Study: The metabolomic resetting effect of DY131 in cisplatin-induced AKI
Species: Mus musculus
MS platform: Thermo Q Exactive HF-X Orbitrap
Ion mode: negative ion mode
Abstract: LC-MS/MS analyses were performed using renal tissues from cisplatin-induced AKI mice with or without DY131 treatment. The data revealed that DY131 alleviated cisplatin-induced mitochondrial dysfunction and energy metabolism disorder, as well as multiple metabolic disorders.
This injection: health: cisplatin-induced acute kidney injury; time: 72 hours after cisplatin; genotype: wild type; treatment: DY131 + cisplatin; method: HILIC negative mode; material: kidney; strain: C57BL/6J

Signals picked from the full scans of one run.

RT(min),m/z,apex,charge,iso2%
3.63,298.069,4.3e4,-,-
3.64,832.513,2.5e5,-,-
3.64,151.060,1.3e5,-,-
3.64,138.019,1.2e5,-,-
3.64,74.024,9.8e4,-,-
3.64,166.050,9.5e4,-,-
3.64,199.169,4.1e4,-,-
3.64,164.996,3.3e4,-,-
3.66,460.282,2.6e5,-,-
3.66,231.077,2.4e5,-,-
3.66,781.503,2.0e5,-,-
3.66,293.176,6.6e4,-,-
3.67,621.387,1.7e5,-,-
3.67,124.039,6.4e4,-,-
3.67,158.909,5.3e4,-,-
3.67,326.197,4.1e4,-,-
3.69,506.325,2.8e5,-,-
3.69,283.264,1.9e5,1,-
3.69,780.481,1.3e5,-,-
3.69,86.024,5.2e4,-,-
3.69,462.758,4.1e4,-,-
3.70,476.278,2.3e5,-,-
3.70,242.139,1.6e5,-,-
3.70,127.014,6.4e4,-,-
3.70,90.027,3.3e4,-,-
3.72,788.545,2.7e5,1,-
3.72,504.310,2.0e5,-,-
3.73,593.355,2.6e5,-,-
3.73,557.320,2.0e5,-,-
3.73,530.300,1.9e5,-,-
3.73,409.235,9.1e4,-,-
3.73,233.078,4.7e4,-,-
3.73,179.055,4.6e4,-,-
3.75,758.498,2.2e5,1,-
3.75,117.018,1.3e5,-,-
3.75,146.027,1.1e5,-,-
3.75,760.511,1.0e5,-,-
3.75,197.056,8.8e4,-,-
3.75,142.997,7.0e4,-,-
3.75,183.076,6.2e4,-,-
3.75,206.154,5.9e4,-,-
3.75,261.072,4.0e4,-,-
3.75,165.054,3.0e4,-,-
3.76,110.035,1.2e5,-,-
3.76,114.001,1.1e5,-,-
3.79,156.990,1.4e5,-,-
3.79,84.044,1.3e5,-,-
3.79,240.036,2.5e4,-,-
3.81,202.107,1.3e5,-,-
3.82,148.006,1.5e5,-,-
3.84,105.978,1.6e5,-,-
3.84,172.957,3.5e4,-,-
3.84,132.867,3.5e4,-,-
3.84,234.975,2.2e4,-,-
3.84,236.004,2.0e4,-,-
3.84,326.197,1.7e4,-,-
3.86,146.965,8.2e4,-,-
3.86,197.042,4.6e4,-,-
3.86,80.964,2.0e4,-,-
3.87,254.015,6.4e4,-,-
3.87,174.991,5.8e4,-,-
3.89,160.006,1.5e5,-,-
3.89,95.024,9.6e4,-,-
3.89,127.896,3.6e4,-,-
3.90,273.127,2.5e5,-,-
3.90,96.959,8.9e4,-,-
3.92,175.024,1.8e5,-,-
3.92,313.119,1.1e5,-,-
3.92,177.990,1.1e5,-,-
3.92,74.024,7.6e4,-,-
3.93,138.019,1.4e5,-,-
3.93,159.029,9.6e4,-,-
3.93,196.000,7.3e4,-,-
3.95,92.024,2.0e5,-,-
3.95,169.061,2.0e5,-,-
3.95,214.021,1.9e5,-,-
3.95,171.102,1.0e5,-,-
3.95,199.071,1.0e5,-,-
3.95,187.097,8.2e4,-,-
3.95,116.070,7.3e4,-,-
3.95,158.909,4.6e4,-,-
3.96,131.994,2.8e5,-,-
3.96,163.024,1.7e5,-,-
3.96,126.030,1.6e5,-,-
3.96,149.968,1.5e5,-,-
3.96,349.076,1.2e5,-,-
3.96,200.092,8.9e4,-,-
3.98,130.086,1.2e5,-,-
4.02,307.034,2.5e5,-,-
4.02,71.013,5.1e4,-,-
4.04,230.996,1.4e5,-,-
4.04,171.026,1.3e5,-,-
4.05,247.013,1.8e5,-,-
4.07,116.034,1.8e5,-,-
4.08,162.022,6.0e4,-,-
4.08,197.092,4.0e4,-,-
4.10,169.061,5.1e4,-,-
4.11,200.060,1.8e5,-,-
4.11,193.071,8.4e4,-,-
4.11,327.181,5.2e4,-,-
4.13,145.049,1.5e5,-,-
4.13,261.028,8.5e4,-,-
4.13,158.909,4.7e4,-,-
4.14,112.998,6.7e4,-,-
4.16,99.007,1.3e5,-,-
4.16,148.039,6.0e4,-,-
4.17,249.078,5.0e4,-,-
4.17,137.023,4.5e4,-,-
4.17,159.029,3.2e4,-,-
4.19,146.965,2.0e5,-,-
4.19,133.015,1.2e5,-,-
4.19,254.015,8.8e4,-,-
4.19,282.252,4.1e4,-,-
4.19,554.077,3.3e4,-,-
4.21,308.077,2.5e4,-,-
4.22,216.123,1.8e5,-,-
4.22,469.099,1.8e5,1,-
4.22,451.088,1.7e5,1,-
4.22,302.055,7.6e4,-,-
4.22,73.028,5.9e4,-,-
4.22,204.052,2.5e4,-,-
4.22,172.097,2.1e4,-,-
4.22,139.050,2.0e4,-,-
4.24,450.092,6.0e4,-,-
4.24,290.001,4.6e4,-,-
4.24,468.103,4.1e4,-,-
4.24,173.986,2.1e4,-,-
4.24,224.052,1.8e4,-,-
4.25,261.007,2.5e5,-,-
4.25,214.108,1.6e5,-,-
4.25,202.025,3.3e4,-,-
4.25,160.039,2.5e4,-,-
4.25,140.034,2.2e4,-,-
4.27,189.033,7.5e4,-,-
4.27,176.987,5.2e4,-,-
4.27,211.108,2.0e4,-,-
4.28,864.576,2.9e4,-,-
4.28,234.975,2.0e4,-,-
4.30,194.045,8.2e4,-,-
4.30,112.998,5.8e4,-,-
4.30,203.022,4.4e4,-,-
4.30,74.024,2.9e4,-,-
4.30,415.196,2.6e4,-,-
4.30,295.227,2.0e4,-,-
4.30,148.905,1.4e4,-,-
4.31,158.045,1.2e5,-,-
4.31,109.051,7.2e4,-,-
4.31,191.978,4.1e4,-,-
4.31,228.993,1.9e4,-,-
4.33,102.026,1.1e5,-,-
4.33,226.996,8.1e4,-,-
4.33,568.268,7.5e4,-,-
4.33,199.071,6.7e4,-,-
4.33,220.064,4.6e4,-,-
4.33,330.167,4.2e4,-,-
4.33,241.216,2.0e4,-,-
4.33,297.243,1.9e4,-,-
4.34,129.029,1.6e5,-,-
4.34,86.024,6.5e4,-,-
4.34,477.245,4.0e4,-,-
4.36,242.078,1.9e5,-,-
4.36,185.056,5.7e4,-,-
4.36,190.036,2.1e4,-,-
4.38,174.076,1.0e5,-,-
4.38,260.150,3.7e4,-,-
4.38,165.054,2.7e4,-,-
4.38,542.251,2.3e4,-,-
4.39,153.029,1.1e5,-,-
4.39,225.149,5.3e4,-,-
4.39,200.092,4.7e4,-,-
4.39,173.081,2.4e4,-,-
4.39,495.273,2.1e4,-,-
4.41,319.139,1.8e5,1,-
4.41,177.033,1.4e5,-,-
4.41,218.041,8.2e4,-,-
4.41,306.057,6.6e4,-,-
4.41,235.072,6.1e4,-,-
4.41,520.268,5.4e4,-,-
4.41,118.040,3.5e4,-,-
4.41,228.087,2.3e4,-,-
4.42,230.102,1.7e5,-,-
4.42,96.959,1.7e5,-,-
4.42,82.953,2.9e4,-,-
4.42,325.184,2.6e4,-,-
4.42,297.153,2.0e4,-,-
4.42,210.016,1.8e4,-,-
4.44,116.933,2.2e5,-,-
4.44,95.951,1.0e5,-,-
4.44,110.035,1.0e5,-,-
4.44,177.979,8.0e4,-,-
4.44,103.980,4.4e4,-,-
4.44,264.073,2.6e4,-,-
4.45,230.996,1.2e5,-,-
4.45,94.979,8.4e4,-,-
4.45,179.037,5.3e4,-,-
4.45,288.018,2.9e4,-,-
4.45,193.008,1.5e4,-,-
4.47,595.288,2.3e5,1,18
4.47,202.107,1.2e5,-,-
4.47,307.103,6.7e4,-,-
